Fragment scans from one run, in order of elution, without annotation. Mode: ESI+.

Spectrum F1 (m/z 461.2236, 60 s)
258.111[22]
245.077[73]
230.124[17]
229.116[93]
217.083[88]
215.103[100]
187.107[57]
185.056[25]
183.113[67]
181.062[28]
169.099[19]
129.064[20]
118.087[40]
102.053[22]

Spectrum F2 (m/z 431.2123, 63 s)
229.116[5]
215.133[5]
204.103[10]
203.101[100]
202.121[4]
201.124[59]
187.116[4]
184.100[7]
183.113[7]
156.086[4]
141.099[6]
132.102[5]
130.091[4]
129.103[7]

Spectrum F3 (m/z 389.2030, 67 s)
212.115[14]
203.135[43]
203.106[23]
195.079[16]
188.078[13]
187.110[19]
187.072[84]
159.078[100]
157.132[28]
149.022[18]
141.069[54]
132.103[62]
129.065[18]
102.058[19]

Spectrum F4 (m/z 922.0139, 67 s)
922.010[100]
790.969[2]
789.984[3]
574.087[2]
481.234[2]
471.016[2]
382.168[2]
371.208[2]
357.137[2]
302.173[2]
244.115[2]
231.156[2]
203.117[2]
173.091[2]

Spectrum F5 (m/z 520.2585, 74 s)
401.196[13]
300.153[38]
272.162[13]
231.100[12]
221.112[51]
215.142[40]
213.093[13]
203.103[42]
188.077[15]
187.141[19]
187.070[100]
185.090[30]
166.084[19]
159.078[88]

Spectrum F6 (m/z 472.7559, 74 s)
412.220[26]
284.127[23]
244.129[25]
238.118[14]
229.126[14]
226.123[22]
215.141[68]
213.161[55]
201.123[14]
186.088[42]
185.167[100]
185.092[19]
157.092[13]
129.104[27]

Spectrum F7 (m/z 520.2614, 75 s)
402.197[10]
401.205[10]
316.180[14]
301.152[10]
300.152[24]
255.135[10]
221.112[55]
215.139[29]
203.105[17]
197.131[10]
187.145[17]
187.072[68]
185.095[28]
159.077[100]

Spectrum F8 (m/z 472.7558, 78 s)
412.218[25]
284.122[21]
270.115[17]
244.128[30]
229.122[16]
226.119[22]
215.137[47]
213.161[82]
201.119[19]
186.088[23]
185.165[100]
185.093[21]
157.099[40]
129.103[34]

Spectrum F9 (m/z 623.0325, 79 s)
623.032[89]
558.018[33]
541.008[13]
540.007[100]
477.989[38]
475.993[23]
455.986[24]
415.975[13]
413.977[18]
393.971[29]
353.954[8]
351.960[9]
331.954[10]
289.941[7]

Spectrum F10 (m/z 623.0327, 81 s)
623.033[81]
558.018[30]
541.006[13]
540.005[100]
478.981[6]
477.988[41]
475.993[21]
455.982[17]
415.967[11]
413.974[12]
393.967[22]
351.955[7]
331.953[10]
289.948[7]

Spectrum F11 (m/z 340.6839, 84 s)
248.161[31]
230.155[8]
208.118[20]
207.112[100]
199.111[14]
185.095[11]
181.094[13]
171.113[19]
162.091[26]
147.113[13]
144.084[7]
130.086[13]
129.103[13]
120.081[53]

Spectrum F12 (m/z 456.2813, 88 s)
339.204[26]
321.193[21]
311.209[18]
311.186[11]
256.172[10]
244.127[14]
241.137[17]
240.133[100]
222.121[17]
217.154[11]
164.106[12]
130.108[9]
129.102[71]
110.073[10]

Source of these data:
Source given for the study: animalia
Mass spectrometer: maXis
Preparation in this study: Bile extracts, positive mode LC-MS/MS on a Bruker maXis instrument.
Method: positive mode LC-MS/MS, maXis
Material: bile
Dataset: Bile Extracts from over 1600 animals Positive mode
